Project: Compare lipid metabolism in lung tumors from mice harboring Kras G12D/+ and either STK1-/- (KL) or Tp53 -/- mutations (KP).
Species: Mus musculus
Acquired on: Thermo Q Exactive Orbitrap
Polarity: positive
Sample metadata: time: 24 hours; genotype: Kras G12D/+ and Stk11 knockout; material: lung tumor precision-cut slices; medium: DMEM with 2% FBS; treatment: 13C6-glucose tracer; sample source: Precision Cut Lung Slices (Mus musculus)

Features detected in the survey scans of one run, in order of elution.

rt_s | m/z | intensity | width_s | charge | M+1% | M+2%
691 | 1507.121 | 2.3e6 | 3 | 1 | 100 | 46
691 | 1426.135 | 1.7e6 | 2 | 1 | 59 | -
691 | 1581.136 | 1.7e6 | 3 | 1 | 96 | 62
691 | 1446.088 | 1.5e6 | 2 | 1 | 53 | -
691 | 1634.114 | 1.1e6 | 4 | 1 | 94 | 69
691 | 883.584 | 8.2e5 | 3 | - | - | -
691 | 707.584 | 5.6e6 | 2 | 1 | 15 | -
691 | 717.620 | 2.8e6 | 4 | 1 | 41 | -
691 | 1557.135 | 2.5e6 | 3 | 1 | 73 | 55
691 | 709.594 | 2.4e6 | 3 | 1 | 42 | -
691 | 873.584 | 2.3e6 | 5 | 1 | 68 | -
691 | 613.555 | 2.2e6 | 4 | 1 | 34 | -
691 | 776.579 | 1.6e6 | 5 | 1 | 35 | -
691 | 818.591 | 1.2e6 | 5 | - | - | -
691 | 1610.113 | 1.2e6 | 3 | 1 | 94 | -
691 | 840.564 | 1.1e6 | 4 | - | - | -
691 | 646.480 | 8.9e5 | 3 | - | - | -
691 | 779.588 | 8.1e5 | 5 | - | - | -
692 | 712.526 | 8.5e6 | 4 | 1 | 40 | -
692 | 717.514 | 4.6e6 | 5 | - | - | -
692 | 711.599 | 3.3e6 | 4 | 1 | 34 | -
692 | 1441.073 | 2.4e6 | 4 | 1 | 79 | 47
692 | 1393.109 | 1.2e6 | 4 | 1 | 100 | -
692 | 1614.126 | 1.2e6 | 3 | - | - | -
692 | 713.607 | 4.1e6 | 4 | 1 | 50 | 95
692 | 1586.108 | 1.1e6 | 3 | 1 | 135 | -
693 | 792.553 | 8.7e6 | 5 | 1 | 49 | 17
693 | 1560.099 | 5.0e6 | 5 | 1 | 91 | 62
693 | 1414.122 | 4.3e6 | 2 | - | - | -
693 | 661.527 | 4.2e6 | 5 | 1 | 44 | -
693 | 1418.134 | 3.4e6 | 3 | 1 | 76 | 88
693 | 1424.066 | 2.5e6 | 5 | 1 | 86 | 43
693 | 1424.155 | 2.4e6 | 2 | 1 | 68 | -
693 | 1417.132 | 2.2e6 | 2 | - | - | -
693 | 579.534 | 2.2e6 | 3 | 1 | 35 | -
693 | 1533.136 | 2.0e6 | 2 | 1 | 63 | -
693 | 795.562 | 2.0e6 | 4 | 1 | 38 | -
693 | 836.522 | 1.7e6 | 3 | 1 | 75 | -
693 | 762.542 | 1.6e6 | 5 | - | - | -
693 | 1416.129 | 1.6e6 | 3 | - | - | -
693 | 1584.098 | 1.3e6 | 3 | - | - | -
693 | 1434.190 | 1.0e6 | 2 | - | - | -
693 | 1432.091 | 9.8e5 | 4 | - | - | -
693 | 1536.099 | 6.5e6 | 11 | - | - | -
693 | 582.544 | 1.6e6 | 10 | - | - | -
693 | 1396.073 | 1.4e6 | 3 | 1 | 133 | -
693 | 789.582 | 9.2e5 | 7 | - | - | -
694 | 1436.068 | 6.9e6 | 7 | 1 | 76 | -
694 | 1499.128 | 1.8e6 | 7 | 1 | 142 | 87
694 | 791.589 | 1.7e6 | 6 | 1 | 49 | 88
694 | 1450.195 | 1.5e6 | 4 | - | - | -
694 | 682.561 | 1.4e6 | 7 | - | - | -
694 | 769.596 | 1.3e6 | 3 | - | - | -
694 | 1420.035 | 1.2e6 | 8 | - | - | -
694 | 865.578 | 1.2e6 | 5 | - | - | -
694 | 790.586 | 1.1e6 | 3 | - | - | -
694 | 882.605 | 1.1e6 | 4 | - | - | -
694 | 1518.073 | 1.0e6 | 3 | - | - | -
694 | 1476.132 | 1.0e6 | 4 | - | - | -
694 | 700.573 | 2.3e6 | 6 | 1 | 63 | -
694 | 795.603 | 1.6e6 | 5 | - | - | -
694 | 744.493 | 1.3e6 | 7 | - | - | -
694 | 688.581 | 1.2e6 | 5 | - | - | -
694 | 797.610 | 1.2e6 | 4 | - | - | -
695 | 1540.112 | 3.5e6 | 10 | - | - | -
695 | 1502.137 | 2.5e6 | 4 | 1 | 57 | 43
695 | 1494.111 | 2.1e6 | 4 | 1 | 95 | -
695 | 1434.052 | 1.9e6 | 6 | 1 | 74 | -
695 | 1537.102 | 6.1e6 | 12 | - | - | -
695 | 1472.118 | 1.2e6 | 5 | - | - | -
695 | 697.511 | 1.1e6 | 6 | - | - | -
695 | 1451.199 | 1.1e6 | 5 | - | - | -
696 | 734.631 | 7.4e6 | 7 | - | - | -
696 | 834.582 | 4.7e6 | 7 | 1 | 38 | -
696 | 765.583 | 8.8e5 | 8 | - | - | -
697 | 812.522 | 2.7e6 | 6 | 1 | 64 | -
697 | 1498.127 | 1.7e6 | 6 | - | - | -
697 | 1474.078 | 1.3e6 | 8 | 1 | 128 | -
697 | 729.523 | 6.6e6 | 8 | - | - | -
697 | 520.508 | 1.0e6 | 12 | - | - | -
698 | 1494.052 | 9.7e5 | 3 | - | - | -
698 | 763.529 | 8.8e5 | 5 | - | - | -
698 | 714.542 | 5.4e6 | 7 | 1 | 42 | -
698 | 1444.037 | 4.7e6 | 4 | 1 | 87 | 59
698 | 1471.094 | 1.6e6 | 3 | - | - | -
698 | 766.594 | 1.6e6 | 4 | - | - | -
698 | 1426.027 | 1.1e6 | 3 | 1 | 128 | -
698 | 658.576 | 9.3e5 | 5 | - | - | -
699 | 741.516 | 7.5e6 | 4 | 1 | 38 | -
699 | 747.563 | 5.3e6 | 5 | 1 | 41 | 15
699 | 1450.084 | 3.0e6 | 5 | 1 | 98 | 57
699 | 771.563 | 2.9e6 | 5 | - | - | -
699 | 655.565 | 2.6e6 | 5 | 1 | 36 | -
699 | 1495.057 | 1.5e6 | 4 | - | - | -
699 | 932.621 | 1.3e6 | 4 | - | - | -
699 | 915.595 | 1.2e6 | 5 | - | - | -
699 | 777.564 | 6.6e6 | 4 | 1 | 49 | -
699 | 608.560 | 5.5e6 | 4 | 1 | 46 | 33
699 | 814.559 | 4.9e6 | 6 | 1 | 49 | -
699 | 880.584 | 3.8e6 | 3 | 1 | 47 | -
